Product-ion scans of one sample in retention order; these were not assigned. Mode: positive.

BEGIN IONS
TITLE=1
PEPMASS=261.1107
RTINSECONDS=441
100.9993 9
111.9749 4
120.1079 7
125.0723 7
128.9861 4
134.0731 7
148.1144 7
173.0065 4
205.9359 10
219.8640 5
231.9096 11
233.8988 9
236.8891 7
237.8942 8
238.8905 10
245.0917 7
253.0421 5
261.1100 100
END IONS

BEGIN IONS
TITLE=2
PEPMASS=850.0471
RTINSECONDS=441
123.0385 4
185.9506 5
212.9155 5
227.9308 10
243.9448 6
245.9373 11
248.9146 10
449.3259 5
523.9542 5
543.9469 5
563.9682 6
675.9887 10
676.9854 8
695.9807 5
807.9258 10
808.0006 100
809.0080 19
850.0458 5
END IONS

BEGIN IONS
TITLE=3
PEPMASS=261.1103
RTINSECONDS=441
80.9523 9
117.9578 7
119.9529 15
127.1014 11
140.0792 7
161.1348 11
161.9735 13
176.9861 16
181.0167 11
198.8671 8
200.8696 7
219.1743 9
221.1519 12
229.9127 7
232.8294 9
242.9374 14
246.9072 8
261.1088 100
END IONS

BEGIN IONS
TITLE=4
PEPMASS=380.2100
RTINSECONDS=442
130.9983 38
140.9941 37
149.0117 32
153.0216 28
156.9955 33
174.9906 42
176.9998 37
184.9945 38
189.0044 65
199.0037 35
199.0268 56
203.0215 56
241.0785 39
337.1685 71
339.1770 63
341.1833 30
357.1945 100
359.1960 54
END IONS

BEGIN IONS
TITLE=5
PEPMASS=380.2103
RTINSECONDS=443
130.9997 100
140.9847 43
142.9808 31
153.0203 51
159.0296 30
170.9977 34
172.9920 31
174.9891 39
185.0117 61
189.0037 72
191.0029 33
199.0261 43
203.0192 30
335.1523 29
337.1728 56
339.1918 40
340.1809 30
357.1923 55
END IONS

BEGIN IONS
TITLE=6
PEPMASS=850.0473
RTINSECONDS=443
175.9846 7
212.9145 9
227.9228 7
228.9088 6
245.9381 11
247.9326 5
319.9350 5
339.9377 8
348.9695 4
449.3199 4
675.9810 13
807.9301 6
808.0000 100
809.0010 9
810.0192 6
850.0444 10
END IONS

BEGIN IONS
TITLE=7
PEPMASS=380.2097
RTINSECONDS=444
125.0979 18
140.9844 13
140.9992 13
156.9988 12
168.9984 14
170.9952 19
183.0497 13
185.0063 15
189.0089 31
199.0013 33
199.0307 26
201.0220 16
255.0983 12
259.0911 13
337.1739 38
339.1850 100
357.1937 77
365.2948 14
END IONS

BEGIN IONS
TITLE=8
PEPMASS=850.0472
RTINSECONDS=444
205.9306 5
227.9301 7
230.9222 4
245.9389 9
246.9201 11
248.9159 6
255.9857 4
318.9221 4
367.2522 5
431.9396 5
561.9947 4
655.9684 4
675.9868 22
693.9901 5
807.9989 100
809.0019 13
810.0056 5
850.0521 7
END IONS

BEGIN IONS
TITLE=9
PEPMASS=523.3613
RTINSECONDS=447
86.0955 3
125.0985 4
164.0630 3
179.1367 2
194.0196 3
201.0418 3
201.1697 3
211.0979 6
233.1705 3
239.1613 2
260.0583 3
280.1421 3
307.1104 2
337.1144 3
364.9771 2
472.9502 2
521.3392 28
523.3615 100
END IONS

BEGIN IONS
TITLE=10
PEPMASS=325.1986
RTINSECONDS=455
155.0847 15
161.9452 17
192.8747 17
194.0064 18
215.0371 15
215.8913 19
220.8764 16
230.8640 16
233.1479 17
243.8840 45
261.8740 28
261.8978 100
263.8955 34
279.8911 21
280.3065 20
293.0102 17
323.1468 21
325.2031 83
END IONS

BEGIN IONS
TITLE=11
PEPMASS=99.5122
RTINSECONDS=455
78.9981 37
88.0035 31
89.0006 23
92.9997 7
97.0094 100
98.0068 24
END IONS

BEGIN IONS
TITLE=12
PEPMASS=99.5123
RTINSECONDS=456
83.9316 6
84.9428 8
84.9941 12
87.0028 8
88.0055 73
88.1159 9
89.0007 18
93.0037 9
97.0102 100
98.0062 46
END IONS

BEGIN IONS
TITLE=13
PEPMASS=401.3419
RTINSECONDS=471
79.0528 8
93.0701 10
105.0708 16
107.0854 10
117.9575 12
119.9534 9
123.0982 8
137.1349 11
159.1156 11
174.0999 9
184.0718 23
187.1064 11
228.9012 11
293.1539 14
317.8110 16
369.7419 8
383.3262 11
401.3399 100
END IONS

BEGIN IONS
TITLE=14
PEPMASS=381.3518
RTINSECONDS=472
81.0687 33
105.0697 26
119.0884 20
123.0412 28
123.0824 17
131.0856 18
132.0900 16
133.0983 22
145.1011 24
159.1176 23
165.1639 24
175.1427 20
195.1413 18
203.1102 16
203.1935 16
263.2803 20
341.0706 16
381.3491 100
END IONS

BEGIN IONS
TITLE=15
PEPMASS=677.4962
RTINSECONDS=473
87.0430 67
99.0788 24
108.0851 77
115.0786 17
117.0903 72
123.1201 20
137.1082 45
146.1131 19
166.1294 25
175.1337 44
176.1406 23
204.1594 35
233.1739 32
253.1439 20
337.1053 87
365.1367 100
375.1833 17
675.4553 33
END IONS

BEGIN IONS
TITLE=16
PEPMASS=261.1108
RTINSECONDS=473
116.9718 21
118.9638 10
135.0808 13
141.9834 11
154.0169 14
169.0360 11
179.9811 11
184.9932 15
190.0043 15
194.8686 15
196.8615 13
228.8937 22
230.8906 17
233.8958 19
243.8860 12
251.9202 14
253.9057 11
261.1106 100
END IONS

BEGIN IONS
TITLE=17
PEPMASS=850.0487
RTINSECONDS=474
245.9327 6
563.9650 6
675.9821 14
807.9984 100
809.0028 16
850.0444 7
END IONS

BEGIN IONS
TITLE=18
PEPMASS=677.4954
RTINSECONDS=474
87.0433 37
99.0827 25
108.0853 100
109.0869 13
117.0906 79
137.1069 72
162.9072 15
166.1239 21
175.1380 16
204.1559 15
233.1799 16
337.1083 37
338.1037 14
349.2602 13
365.1435 27
366.1419 46
675.4575 14
677.4904 17
END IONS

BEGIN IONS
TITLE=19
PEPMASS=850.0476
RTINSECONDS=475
227.9303 5
228.9100 4
675.9786 8
807.9999 100
809.0128 20
850.0575 11
END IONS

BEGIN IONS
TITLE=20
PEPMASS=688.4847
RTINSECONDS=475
101.0933 58
117.0916 81
157.1040 100
175.1349 64
186.1265 40
209.0747 47
227.1290 53
233.1722 69
389.2444 64
417.2357 42
435.1948 56
445.2724 59
447.2967 42
448.2914 82
563.3801 66
643.5895 50
643.6246 96
685.5235 39
END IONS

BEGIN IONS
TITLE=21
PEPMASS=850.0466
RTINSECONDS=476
245.9351 5
675.9762 9
808.0009 100
809.0019 20
850.0459 11
END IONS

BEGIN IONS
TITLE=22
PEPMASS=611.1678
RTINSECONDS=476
207.0313 31
223.0629 88
225.0423 58
226.0432 19
267.0045 27
268.0030 18
268.9837 46
281.0497 22
283.0342 16
285.0103 43
299.0626 29
355.0678 74
356.0740 69
359.0314 23
371.1025 64
372.1041 22
373.0994 26
609.3595 100
END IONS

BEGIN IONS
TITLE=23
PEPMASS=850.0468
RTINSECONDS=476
227.9273 6
228.9130 4
245.9356 7
675.9758 5
808.0022 100
809.0056 20
850.0454 14
END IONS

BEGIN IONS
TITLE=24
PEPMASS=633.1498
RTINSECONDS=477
171.1182 6
209.0287 9
214.0055 5
223.0638 9
224.0686 7
225.0388 6
250.9677 8
267.1511 7
289.1257 6
302.0577 6
337.1098 5
356.0816 5
357.0755 6
373.1021 12
374.1034 7
553.5040 5
631.5036 5
633.1539 100
END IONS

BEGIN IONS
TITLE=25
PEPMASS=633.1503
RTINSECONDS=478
111.0359 11
116.0709 8
117.0888 8
123.0449 8
175.1376 9
191.1050 9
207.0338 11
223.0653 10
268.9669 8
286.0220 10
299.0609 10
301.0541 9
346.1471 8
371.0996 8
373.0995 10
374.1161 8
631.4838 13
633.1547 100
END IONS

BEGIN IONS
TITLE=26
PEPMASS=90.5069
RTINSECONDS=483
79.0005 33
79.9944 8
88.0041 100
88.9998 10
END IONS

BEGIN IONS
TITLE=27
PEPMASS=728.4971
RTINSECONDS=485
81.0324 6
99.0800 7
108.0839 12
117.0935 8
118.0936 9
157.1211 7
173.1343 5
195.1478 9
209.0115 5
215.1427 9
224.1682 5
309.2359 6
389.7690 5
403.3488 5
561.3724 9
646.0584 6
725.5566 10
728.4946 100
END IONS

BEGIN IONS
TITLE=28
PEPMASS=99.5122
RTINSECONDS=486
78.9996 35
83.9985 5
88.0041 68
89.0025 15
97.0104 100
97.9563 6
98.0060 12
END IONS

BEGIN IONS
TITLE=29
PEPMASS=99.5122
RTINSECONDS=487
79.0003 31
82.0625 4
88.0048 67
96.8664 5
97.0086 100
98.0061 17
END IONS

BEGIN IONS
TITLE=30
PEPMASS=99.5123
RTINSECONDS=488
78.9996 5
88.0041 71
89.0007 6
90.0708 7
97.0096 100
98.0079 10
END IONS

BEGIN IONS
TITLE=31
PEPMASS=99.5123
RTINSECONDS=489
78.9978 13
79.9950 4
88.0028 60
89.0004 14
91.9888 5
97.0098 100
97.1320 6
98.0088 12
END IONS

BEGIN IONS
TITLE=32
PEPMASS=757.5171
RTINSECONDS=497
89.0643 3
99.0797 3
157.1243 3
162.9051 3
170.0683 4
175.1352 5
184.0733 11
186.1230 4
211.0959 4
215.1466 6
391.8427 3
442.2097 3
459.1044 4
605.9675 3
621.4068 4
735.4841 4
755.5926 3
757.5168 100
END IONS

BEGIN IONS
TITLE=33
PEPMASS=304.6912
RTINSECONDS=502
85.1015 23
115.0769 6
116.9718 31
118.9690 8
139.9884 100
141.9834 34
171.9736 12
179.1060 10
187.1133 9
191.1031 16
201.1270 19
207.2053 8
213.2310 8
256.1952 8
265.8963 7
273.2181 7
290.2012 8
303.1446 7
END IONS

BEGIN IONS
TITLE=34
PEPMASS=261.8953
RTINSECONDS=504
81.0738 76
109.0350 43
109.0881 44
115.9644 76
116.9656 53
159.0867 44
161.0743 41
173.0418 46
174.0895 69
185.0354 51
188.0125 46
196.0025 41
210.8831 100
220.8745 44
228.8937 70
229.8920 39
233.8994 63
255.9045 60
END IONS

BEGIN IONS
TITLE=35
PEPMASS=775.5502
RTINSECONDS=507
99.0795 27
101.0984 22
117.0918 49
175.1334 28
184.0757 27
186.1251 47
206.1416 15
244.1662 21
273.1844 15
389.2459 21
447.2974 22
505.3336 33
563.3864 15
621.4083 17
693.9972 100
694.9889 16
737.0499 18
737.4891 22
END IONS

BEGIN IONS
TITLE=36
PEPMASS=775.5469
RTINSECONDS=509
81.0320 37
99.0789 68
117.0899 62
157.1032 70
175.1326 43
184.0750 50
186.1244 75
215.1474 53
331.2089 47
389.2477 47
447.2914 69
506.3351 43
621.4187 74
622.4300 35
679.4615 64
693.9910 100
736.0283 38
737.4938 51
END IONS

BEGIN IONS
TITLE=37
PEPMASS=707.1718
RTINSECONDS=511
125.0021 8
184.0738 100
185.0763 6
223.0714 5
365.1366 6
373.1102 4
447.1180 5
705.5742 16
707.1671 28
END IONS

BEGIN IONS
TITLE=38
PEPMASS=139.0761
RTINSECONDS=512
79.0305 10
95.0494 10
98.0922 4
116.9735 34
118.9658 10
121.1086 3
126.9652 6
139.0771 100
END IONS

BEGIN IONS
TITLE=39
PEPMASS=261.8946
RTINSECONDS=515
109.1020 47
116.9740 51
160.1148 47
175.0486 50
178.0007 40
191.1532 88
203.1136 50
203.1395 50
204.8664 41
210.8873 84
217.8851 40
222.8260 32
228.8961 53
230.8667 38
248.7412 69
251.9068 100
258.9003 74
260.1110 40
END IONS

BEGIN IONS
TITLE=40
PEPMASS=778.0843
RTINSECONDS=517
86.0969 15
117.0870 9
124.9975 12
175.1318 11
184.0746 100
186.1239 31
215.9723 6
225.9285 6
233.1687 7
235.1635 7
389.2545 10
505.3401 17
563.3813 6
621.4178 8
679.4667 6
693.9949 72
694.9863 7
736.0471 11
END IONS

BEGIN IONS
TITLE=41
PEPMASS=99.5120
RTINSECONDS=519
78.9991 34
79.0595 9
79.9961 6
83.9971 8
88.0045 58
88.9981 13
93.0023 11
97.0093 100
98.0089 43
END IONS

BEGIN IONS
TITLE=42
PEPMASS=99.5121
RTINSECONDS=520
78.9992 5
79.9967 4
82.0645 4
83.9968 4
84.9470 4
87.9326 4
88.0035 61
89.0023 6
97.0090 100
98.0082 19
END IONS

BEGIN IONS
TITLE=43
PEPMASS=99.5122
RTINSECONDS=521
78.9989 12
79.9963 10
83.9954 4
84.9936 8
88.0039 41
89.0011 15
96.0058 5
97.0090 100
98.0073 20
END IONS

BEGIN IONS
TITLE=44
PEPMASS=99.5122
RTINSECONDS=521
78.9976 13
79.9961 14
83.9984 13
88.0032 71
89.0024 22
93.9995 5
97.0092 100
98.0064 23
END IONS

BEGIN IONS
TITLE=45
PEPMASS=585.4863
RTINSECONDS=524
81.0670 4
123.0398 5
161.0448 4
183.8136 5
189.1630 5
203.1147 4
203.1790 4
264.2685 9
267.2888 4
300.1472 6
361.1807 6
397.3862 5
423.3659 9
566.5491 7
568.3574 5
582.3891 4
583.4692 7
585.4904 100
END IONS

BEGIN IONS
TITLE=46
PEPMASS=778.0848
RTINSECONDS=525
86.0966 16
117.0897 16
125.0002 9
173.9939 6
184.0737 100
215.1426 6
226.9149 5
243.9394 11
245.9294 9
325.2121 6
365.1374 6
409.9536 7
429.9541 7
449.9564 9
561.9733 11
693.9882 65
694.9962 10
736.0464 27
END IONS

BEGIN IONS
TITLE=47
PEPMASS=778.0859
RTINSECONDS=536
91.0574 7
117.0901 11
184.0734 62
215.9708 8
243.9418 8
299.0718 10
355.0644 7
372.1009 8
429.9615 6
449.9560 7
561.9793 16
579.9835 7
693.9911 100
694.9943 19
736.0412 17
737.0486 6
774.5812 6
778.0784 6
END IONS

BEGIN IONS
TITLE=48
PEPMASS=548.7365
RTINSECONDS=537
87.0433 98
95.0137 31
99.0801 61
101.0642 33
108.0853 81
109.0990 28
115.0756 88
117.0928 100
117.9609 26
130.0265 27
157.1205 34
166.1317 32
175.1332 48
191.1070 30
233.1764 54
247.9326 47
262.2531 30
528.0012 56
END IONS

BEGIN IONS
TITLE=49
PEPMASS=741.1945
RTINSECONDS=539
149.0454 50
167.0542 17
175.1319 15
207.0305 20
221.0848 14
225.0432 24
239.0957 27
281.0532 29
299.0616 100
300.0646 27
301.0607 20
344.9737 13
355.0753 16
359.0286 38
415.0428 24
429.0904 23
430.0891 14
503.1145 14
END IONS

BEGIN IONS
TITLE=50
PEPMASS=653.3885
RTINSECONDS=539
85.1001 6
99.0786 9
151.1522 6
211.1540 6
219.2091 6
251.0969 6
264.2709 55
265.2513 6
265.2763 18
282.2834 11
337.1025 80
338.1074 11
411.3673 10
412.3488 7
632.6347 15
633.6490 9
650.4575 6
653.3847 100
END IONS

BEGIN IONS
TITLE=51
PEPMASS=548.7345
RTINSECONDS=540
79.0540 18
81.0729 20
83.0505 20
87.0450 100
99.0792 38
100.0476 20
108.0851 64
115.9624 34
117.0905 71
137.1086 52
157.1236 28
175.1349 96
209.0053 21
247.9263 34
264.2454 23
271.1241 18
527.9950 25
533.6010 18
END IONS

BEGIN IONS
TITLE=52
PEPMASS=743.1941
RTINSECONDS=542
87.0431 22
108.0858 19
115.0754 15
117.0920 43
149.0465 22
167.0551 22
175.1352 21
205.0243 11
207.0325 12
225.0452 19
281.0494 16
299.0608 72
300.0612 12
326.9624 15
344.9849 13
359.0286 20
429.0874 18
741.4431 100
END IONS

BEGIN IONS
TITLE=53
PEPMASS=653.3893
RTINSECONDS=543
95.0852 9
110.0982 7
121.1044 7
264.1311 7
264.2684 49
265.2717 20
282.2752 11
337.1057 54
337.1627 10
338.1115 27
612.4138 5
632.6450 9
633.6711 6
634.6200 10
635.6508 8
651.3072 8
651.4435 8
653.3857 100
END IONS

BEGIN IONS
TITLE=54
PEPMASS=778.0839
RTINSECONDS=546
108.0898 5
116.0730 5
117.0886 9
123.0421 6
137.1101 6
184.0736 19
246.9158 5
297.9312 6
317.9417 5
337.9437 6
357.9632 6
449.9562 6
480.0080 4
561.9709 11
693.9902 100
694.9896 18
736.0397 16
737.0338 4
END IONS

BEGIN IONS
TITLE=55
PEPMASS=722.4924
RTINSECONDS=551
184.0720 8
251.0475 26
262.2545 13
327.0765 55
383.1399 39
384.1489 13
439.2054 91
440.2051 25
495.2675 100
496.2659 24
551.3320 27
552.3278 8
607.4010 35
608.3917 20
663.4617 95
664.4559 36
665.4548 16
685.4388 16
END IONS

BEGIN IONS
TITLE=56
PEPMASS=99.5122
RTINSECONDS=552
78.9967 37
80.9736 10
88.0025 45
93.9551 6
97.0091 100
98.0031 24
END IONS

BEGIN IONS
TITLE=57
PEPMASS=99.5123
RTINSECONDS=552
78.9982 46
83.9974 10
85.9487 9
88.0050 39
93.0002 21
97.0094 100
98.0071 30
END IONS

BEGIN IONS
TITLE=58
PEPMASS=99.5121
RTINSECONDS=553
76.9311 5
78.9990 17
79.9974 8
88.0035 47
89.0023 17
97.0087 100
98.0084 16
END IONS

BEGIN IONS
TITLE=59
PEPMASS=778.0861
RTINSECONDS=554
108.0853 26
117.0903 43
173.9936 9
175.1337 22
184.0730 43
215.9718 8
225.9282 9
226.9193 9
243.9396 8
297.9341 13
304.9355 8
521.9636 8
561.9789 12
693.9918 100
694.9492 12
694.9973 21
736.0436 35
737.0305 8
END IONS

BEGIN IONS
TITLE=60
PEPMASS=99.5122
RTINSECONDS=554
79.9965 14
83.0514 8
84.9290 7
88.0047 76
89.0025 14
97.0106 100
98.0068 8
END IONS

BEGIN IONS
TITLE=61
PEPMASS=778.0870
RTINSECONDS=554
99.0812 5
115.0765 5
117.0905 11
175.1273 7
184.0744 25
225.9311 6
226.9143 9
233.1753 7
243.9411 5
245.9398 6
297.9339 5
449.9659 5
561.9685 6
561.9962 6
693.9921 100
694.9888 16
736.0397 12
737.0408 7
END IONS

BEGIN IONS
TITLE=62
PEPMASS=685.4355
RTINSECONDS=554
79.0637 8
87.0435 14
99.0805 8
107.0857 14
122.0945 7
147.0059 7
173.1525 7
175.1348 12
241.9494 7
254.2899 7
276.1599 8
276.2057 7
307.2710 11
488.3308 7
597.9427 11
667.6449 13
683.6300 10
685.4355 100
END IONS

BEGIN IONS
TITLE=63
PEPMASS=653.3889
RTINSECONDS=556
113.0720 4
139.0355 5
141.0680 4
170.9661 4
264.2734 20
265.2727 6
271.1540 5
337.1057 41
338.1052 7
359.1622 4
398.3658 4
632.6318 9
633.6324 4
634.6447 9
636.5851 8
637.5817 5
650.3443 5
653.3857 100
END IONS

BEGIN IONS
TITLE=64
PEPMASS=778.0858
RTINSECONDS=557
87.0452 7
89.0620 5
117.0905 13
175.1323 8
184.0728 16
223.9381 7
225.9287 5
227.1988 7
228.9112 6
243.9394 6
246.9194 5
449.9554 6
561.9711 7
693.9897 100
694.9951 7
695.9976 5
736.0427 18
775.5429 7
END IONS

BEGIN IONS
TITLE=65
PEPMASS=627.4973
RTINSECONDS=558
79.0531 5
106.0707 4
137.0578 6
151.1159 4
210.1179 6
215.1283 4
276.9543 6
290.1526 6
293.2248 6
336.1226 6
345.2521 11
455.7768 5
482.4705 4
624.0324 6
624.5216 8
625.3807 6
625.4110 5
627.4993 100
END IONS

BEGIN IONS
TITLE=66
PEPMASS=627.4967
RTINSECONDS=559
105.0677 7
107.0862 5
108.0897 4
109.0645 5
121.0999 6
323.1481 4
329.2576 4
345.2573 6
390.2489 4
414.1912 4
607.1766 4
624.0331 11
624.5233 4
624.6350 5
625.3099 7
625.3891 4
625.5072 4
627.4934 100
END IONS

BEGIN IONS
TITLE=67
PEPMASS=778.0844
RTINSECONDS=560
117.0917 11
175.1331 5
176.1363 5
184.0712 6
215.1523 5
223.9339 6
225.9303 12
243.9417 14
246.9228 5
248.9136 5
429.9589 7
449.9632 12
521.9570 6
541.9631 5
561.9703 15
693.9922 100
695.0035 12
736.0336 11
END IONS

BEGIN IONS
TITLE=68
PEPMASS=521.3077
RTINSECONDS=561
83.0873 6
97.1064 8
123.0413 6
148.0700 6
194.1690 7
226.0454 6
237.8157 6
285.2133 9
299.0701 12
332.9390 9
394.1861 6
409.1906 6
421.2636 6
449.2120 6
475.2957 6
518.4438 10
519.4454 6
521.3108 100
END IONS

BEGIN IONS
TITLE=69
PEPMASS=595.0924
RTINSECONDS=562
81.0313 29
87.0430 31
99.0797 24
108.0858 78
115.0745 26
117.0901 56
137.1052 32
157.1246 21
166.1323 18
175.1331 40
186.1235 29
262.2525 32
309.3275 35
310.3112 100
311.3134 40
327.3385 41
328.3436 17
563.3757 18
END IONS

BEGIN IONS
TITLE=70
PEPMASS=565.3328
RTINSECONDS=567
85.0270 4
156.0340 4
164.0860 4
184.0682 6
247.2417 6
252.2739 5
264.2063 4
264.2662 16
265.2453 6
265.2699 9
281.2927 5
282.2845 14
299.3044 7
300.3126 6
309.3225 4
310.3105 6
311.3045 5
565.3381 100
END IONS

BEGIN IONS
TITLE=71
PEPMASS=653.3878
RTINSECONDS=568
86.0954 8
99.0496 4
108.0852 3
115.9637 3
264.2682 6
311.1424 5
313.1681 3
337.1077 32
338.1078 9
339.1144 4
397.3338 3
634.5639 5
635.5330 3
637.5971 5
649.5425 5
650.4363 4
651.5333 4
653.3909 100
END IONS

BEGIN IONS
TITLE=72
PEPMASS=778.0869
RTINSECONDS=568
108.0852 10
115.0749 11
117.0908 30
137.1059 12
175.1266 9
225.9307 11
228.9084 11
234.9653 9
243.9425 10
317.9402 8
429.9499 11
449.9601 8
541.9658 14
561.9695 20
693.9915 100
694.9940 32
736.0410 32
775.6034 9
END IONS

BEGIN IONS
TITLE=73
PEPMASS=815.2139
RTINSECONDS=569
149.0445 27
167.0578 20
207.0328 20
221.0828 18
225.0445 21
239.0934 49
264.2695 16
267.0005 26
281.0477 24
285.0093 30
299.0627 100
300.0609 15
355.0719 79
356.0731 44
357.0664 17
359.0255 26
415.0406 20
813.6430 32
END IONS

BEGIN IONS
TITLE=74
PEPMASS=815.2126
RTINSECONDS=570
147.0656 13
149.0443 29
167.0544 14
221.0827 28
225.0444 13
239.0950 44
264.2685 22
265.0217 14
268.0048 15
281.0504 14
282.0504 12
285.0098 41
299.0595 35
355.0703 100
356.0761 31
359.0229 14
429.0868 13
813.6384 45
END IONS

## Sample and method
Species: Homo sapiens
MS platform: maXis
Recent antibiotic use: <1 week
Extract: ethanol extraction
Material: stool
Dataset: CMI - UVA Fecal Metabolomics 10.11.2018
Tags: CMI, GNPS, Fecal, Metabolomics
